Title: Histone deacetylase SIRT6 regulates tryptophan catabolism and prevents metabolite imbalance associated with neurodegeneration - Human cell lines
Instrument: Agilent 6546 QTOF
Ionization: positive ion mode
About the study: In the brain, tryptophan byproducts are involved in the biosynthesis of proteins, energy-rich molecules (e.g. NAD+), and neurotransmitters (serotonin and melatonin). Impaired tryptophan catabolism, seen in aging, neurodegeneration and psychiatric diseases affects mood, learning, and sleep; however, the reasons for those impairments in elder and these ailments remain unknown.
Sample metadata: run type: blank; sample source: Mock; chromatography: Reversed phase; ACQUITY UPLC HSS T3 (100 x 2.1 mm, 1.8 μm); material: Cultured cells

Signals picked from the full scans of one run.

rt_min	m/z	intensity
7.48	314.216	8.0e3
7.50	245.186	3.2e4
7.52	158.117	1.7e4
7.52	416.212	1.0e4
7.52	421.167	8.1e3
7.54	203.138	4.0e4
7.54	237.120	1.5e4
7.54	864.035	8.2e3
7.56	211.143	2.8e4
7.56	521.255	1.9e4
7.56	199.029	1.8e4
7.56	287.146	1.8e4
7.56	516.300	1.7e4
7.56	368.214	1.4e4
7.56	451.214	1.2e4
7.56	283.175	1.0e4
7.58	251.136	2.4e4
7.58	446.258	1.6e4
7.58	167.034	1.3e4
7.58	149.023	1.2e4
7.58	193.095	1.1e4
7.58	296.148	1.1e4
7.58	115.111	8.1e3
7.60	459.279	3.7e4
7.60	164.120	3.2e4
7.60	303.141	9.8e3
7.60	208.133	9.4e3
7.60	866.187	9.0e3
7.63	211.130	1.1e4
7.67	199.144	2.4e4
7.67	255.156	1.9e4
7.67	202.180	1.4e4
7.67	991.736	1.0e4
7.67	933.405	1.0e4
7.67	90.526	9.5e3
7.67	991.677	9.1e3
7.67	335.105	8.7e3
7.67	933.470	8.1e3
7.67	991.801	8.0e3
7.67	933.525	7.9e3
7.69	565.281	2.7e4
7.69	560.326	2.2e4
7.69	129.127	2.1e4
7.69	69.070	7.7e3
7.71	320.217	4.3e4
7.71	189.148	1.2e4
7.71	83.517	1.2e4
7.71	211.105	1.0e4
7.71	933.347	7.9e3
7.73	503.305	2.7e4
7.73	310.259	1.9e4
7.73	122.089	1.4e4
7.73	490.285	1.3e4
7.73	495.239	1.2e4
7.77	229.104	2.8e4
7.77	150.127	2.2e4
7.77	334.222	1.8e4
7.77	276.180	1.4e4
7.79	604.352	2.8e4
7.79	264.195	2.2e4
7.79	609.308	2.0e4
7.79	238.099	1.4e4
7.79	866.327	8.9e3
7.81	115.075	1.7e4
7.81	144.102	9.8e3
7.83	534.310	1.2e4
7.83	83.085	1.0e4
7.83	539.266	9.0e3
7.83	934.752	8.2e3
7.86	569.312	5.1e4
7.86	239.136	2.6e4
7.86	547.331	1.7e4
7.86	199.144	1.5e4
7.86	356.214	1.2e4
7.86	149.117	1.2e4
7.86	92.005	8.9e3
7.88	201.138	2.7e4
7.88	293.158	1.3e4
7.88	97.101	1.2e4
7.88	169.122	9.0e3
7.88	115.111	8.9e3
7.90	648.378	2.5e4
7.90	253.140	1.6e4
7.90	335.684	1.4e4
7.90	653.333	1.3e4
7.90	259.151	1.3e4
7.90	241.152	1.2e4
7.90	279.170	1.1e4
7.90	201.159	1.1e4
7.90	155.106	1.1e4
7.90	358.230	8.6e3
7.90	934.825	8.3e3
7.92	197.078	4.3e4
7.92	101.059	3.7e4
7.92	177.112	3.3e4
7.92	158.117	2.1e4
7.92	185.128	1.6e4
7.92	175.096	9.1e3
7.94	613.339	2.6e4
7.96	779.609	3.9e4
7.96	188.128	3.8e4
7.96	210.110	3.7e4
7.96	857.569	2.7e4
7.96	714.641	2.4e4
7.96	857.368	2.3e4
7.96	779.791	2.3e4
7.96	170.117	2.0e4
7.96	714.976	1.5e4
7.96	714.476	1.4e4
7.96	779.974	1.4e4
7.96	128.107	1.1e4
7.96	769.333	1.1e4
7.96	715.059	1.1e4
7.96	659.824	9.1e3
7.96	659.747	9.0e3
7.96	846.165	8.2e3
7.96	866.186	8.2e3
7.96	659.901	7.8e3
7.98	779.518	3.6e4
7.98	779.427	2.9e4
7.98	857.469	2.8e4
7.98	779.699	2.7e4
7.98	714.726	2.7e4
7.98	952.630	2.5e4
7.98	952.521	2.5e4
7.98	714.559	2.2e4
7.98	857.269	1.9e4
7.98	952.407	1.7e4
7.98	766.929	1.7e4
7.98	779.881	1.7e4
7.98	779.334	1.5e4
7.98	952.854	1.5e4
7.98	857.167	1.5e4
7.98	769.242	1.3e4
7.98	711.862	1.3e4
7.98	769.059	1.1e4
7.98	659.671	1.0e4
7.98	952.963	9.8e3
7.98	846.066	9.4e3
7.98	996.613	9.4e3
7.98	996.806	8.2e3
7.98	705.054	7.9e3
7.98	846.266	7.9e3
8.00	145.133	3.3e4
8.00	766.699	2.1e4
8.00	766.776	2.0e4
8.00	830.508	1.8e4
8.00	712.007	1.7e4
8.00	766.544	1.6e4
8.00	712.079	1.6e4
8.00	766.854	1.6e4
8.00	906.097	1.4e4
8.00	996.307	1.4e4
8.00	712.149	1.4e4
8.00	906.008	1.3e4
8.00	767.007	1.3e4
8.00	711.935	1.2e4
8.00	905.915	1.2e4
8.00	996.604	1.2e4
8.00	905.823	1.2e4
8.00	712.294	1.1e4
8.00	769.151	1.0e4
8.00	830.254	9.9e3
8.00	996.706	9.9e3
8.00	906.188	9.8e3
8.00	664.608	9.6e3
8.00	766.467	8.8e3
8.00	906.281	8.7e3
8.00	857.869	8.3e3
8.00	705.139	7.8e3
8.02	239.136	1.9e4
8.02	766.623	1.7e4
8.02	830.422	1.5e4
8.02	996.406	1.4e4
8.02	905.733	1.1e4
8.02	951.121	1.1e4
8.02	767.085	1.1e4
8.02	179.143	1.0e4
8.02	664.740	8.9e3
8.04	739.886	4.0e4
8.04	986.176	2.9e4
8.04	696.069	2.0e4
8.04	985.594	1.8e4
8.04	846.867	1.7e4
8.04	696.481	1.5e4
8.04	790.410	1.5e4
8.04	790.343	1.5e4
8.04	696.011	1.4e4
8.04	740.075	1.3e4
8.04	790.542	1.3e4
8.04	739.385	1.3e4
8.04	996.504	1.3e4
8.04	712.222	1.2e4
8.04	830.340	1.1e4
8.04	950.885	1.0e4
8.04	740.947	8.9e3
8.06	739.824	5.0e4
8.06	739.573	4.8e4
8.06	789.212	4.7e4
8.06	910.395	4.7e4
8.06	844.939	4.2e4
8.06	985.759	4.1e4
8.06	845.583	3.9e4
8.06	788.676	3.5e4
8.06	696.128	3.0e4
8.06	696.187	3.0e4
8.06	696.305	2.9e4
8.06	909.856	2.8e4
8.06	985.677	2.7e4
8.06	789.278	2.7e4
8.06	845.654	2.3e4
8.06	739.448	2.2e4
8.06	696.364	2.2e4
8.06	844.866	2.0e4
8.06	151.111	1.8e4
8.06	368.214	1.7e4
8.06	846.722	1.7e4
8.06	910.626	1.6e4
8.06	740.012	1.6e4
8.06	788.610	1.6e4
8.06	845.725	1.6e4
8.06	211.144	1.5e4
8.06	790.476	1.5e4
8.06	834.950	1.3e4
8.06	985.510	1.2e4
8.06	741.073	1.1e4
8.06	951.061	1.1e4
8.06	860.901	1.0e4
8.09	985.844	5.2e4
8.09	909.933	4.6e4
8.09	739.511	3.9e4
8.09	910.472	3.5e4
8.09	986.180	3.5e4
8.09	932.645	3.5e4
8.09	696.246	3.3e4
8.09	991.813	3.3e4
8.09	910.552	3.2e4
8.09	881.501	2.9e4
8.09	933.471	2.8e4
8.09	880.945	2.2e4
8.09	933.531	1.9e4
8.09	789.344	1.8e4
8.09	846.795	1.5e4
8.09	861.053	1.5e4
8.09	911.857	1.4e4
8.09	834.895	1.4e4
8.09	911.776	1.2e4
8.09	993.062	1.2e4
8.09	950.944	1.1e4
8.09	835.106	1.0e4
8.09	790.611	1.0e4
8.09	741.197	9.3e3
8.09	741.133	9.2e3
8.09	953.079	8.9e3
8.09	617.935	7.9e3
8.11	881.446	4.6e4
8.11	933.413	4.5e4
8.11	991.750	4.5e4
8.11	881.000	3.3e4
8.11	992.498	2.9e4
8.11	881.556	2.2e4
8.11	696.425	2.1e4
8.11	997.559	2.1e4
8.11	997.493	1.8e4
8.11	881.613	1.7e4
8.11	992.999	1.4e4
8.11	861.130	1.4e4
8.11	846.938	1.3e4
8.11	997.675	1.3e4
8.11	861.208	1.3e4
8.11	994.681	1.2e4
8.11	835.053	1.2e4
8.11	933.588	1.2e4
8.11	994.557	1.2e4
8.11	834.791	1.2e4
8.11	834.736	1.1e4
8.11	880.888	1.1e4
8.11	164.143	1.0e4
8.11	994.744	1.0e4
8.11	911.078	1.0e4
8.11	938.878	8.8e3
8.11	994.369	7.7e3
8.13	990.873	4.3e4
8.13	992.561	3.1e4
8.13	997.615	1.6e4
8.13	834.842	1.5e4
8.13	909.779	1.3e4
8.13	835.002	1.2e4
8.13	932.585	1.2e4
8.13	994.619	1.1e4
8.13	932.171	8.3e3
8.13	938.996	7.8e3
8.13	950.827	7.7e3
8.15	805.802	3.3e4
8.15	183.099	2.9e4
8.15	776.107	2.4e4
8.15	952.082	2.1e4
8.15	952.305	1.8e4
8.15	838.234	1.8e4
8.15	776.217	1.6e4
8.15	722.548	1.5e4
8.15	910.959	1.1e4
8.15	195.099	1.0e4
8.15	938.939	9.6e3
8.15	997.702	8.8e3
8.15	932.347	7.7e3
8.17	837.954	3.3e4
8.17	748.282	2.4e4
8.17	997.425	2.4e4
8.17	952.218	2.2e4
8.17	952.174	2.0e4
8.17	837.833	2.0e4
8.17	910.642	2.0e4
8.17	990.807	1.7e4
8.17	806.033	1.6e4
8.17	997.233	1.5e4
8.17	934.121	1.5e4
8.17	776.254	1.3e4
8.17	994.495	1.3e4
8.17	997.690	1.2e4
8.17	869.460	1.2e4
8.17	837.754	1.1e4
8.17	932.467	9.7e3
8.17	748.532	9.1e3
8.17	722.754	8.0e3
8.19	775.995	3.5e4
8.19	837.994	3.5e4
8.19	910.776	3.3e4
8.19	872.910	3.3e4
8.19	775.958	3.1e4
8.19	805.880	3.0e4
8.19	910.905	2.4e4
8.19	775.884	2.4e4
8.19	997.373	2.3e4
8.19	805.956	2.2e4
8.19	838.154	2.2e4
8.19	805.995	2.1e4
8.19	748.210	2.0e4
8.19	748.389	1.9e4
8.19	748.460	1.9e4
8.19	805.648	1.8e4
8.19	872.661	1.6e4
8.19	722.618	1.5e4
8.19	805.610	1.4e4
8.19	722.652	1.4e4
8.19	997.180	1.2e4
8.19	951.899	1.1e4
8.19	775.773	9.4e3
8.19	997.804	7.9e3
8.21	838.034	3.2e4
8.21	838.074	3.2e4
8.21	872.869	3.2e4
8.21	805.686	2.9e4
8.21	805.918	2.8e4
8.21	872.743	2.6e4
8.21	872.785	2.5e4
8.21	748.318	2.4e4
8.21	952.128	2.2e4
8.21	748.424	2.1e4
8.21	910.948	2.0e4
8.21	722.582	1.8e4
8.21	910.600	1.8e4
8.21	997.317	1.8e4
8.21	952.266	1.8e4
8.21	910.992	1.7e4
8.21	997.468	1.6e4
8.21	951.991	1.6e4
8.21	872.701	1.6e4
8.21	951.945	1.5e4
8.21	722.479	1.4e4
8.21	952.355	1.3e4
8.21	997.246	1.3e4
8.21	997.270	1.2e4
8.21	239.136	1.2e4
8.21	722.723	1.1e4
8.21	992.937	1.1e4
8.21	838.314	1.0e4
8.21	806.071	1.0e4
8.21	722.445	1.0e4
8.21	776.808	9.0e3
8.21	748.567	8.7e3
8.21	997.118	8.3e3
8.21	911.046	7.8e3
8.23	805.764	4.0e4
8.23	805.841	3.6e4
8.23	872.826	3.6e4
8.23	776.069	3.5e4
8.23	837.914	3.2e4
8.23	805.725	3.1e4
8.23	776.033	3.1e4
8.23	872.951	3.1e4
8.23	838.114	2.9e4
8.23	775.921	2.6e4
8.23	910.732	2.6e4
8.23	952.038	2.4e4
8.23	748.353	2.3e4
8.23	873.076	1.9e4
8.23	873.119	1.4e4
8.23	748.496	1.4e4
8.23	748.173	1.4e4
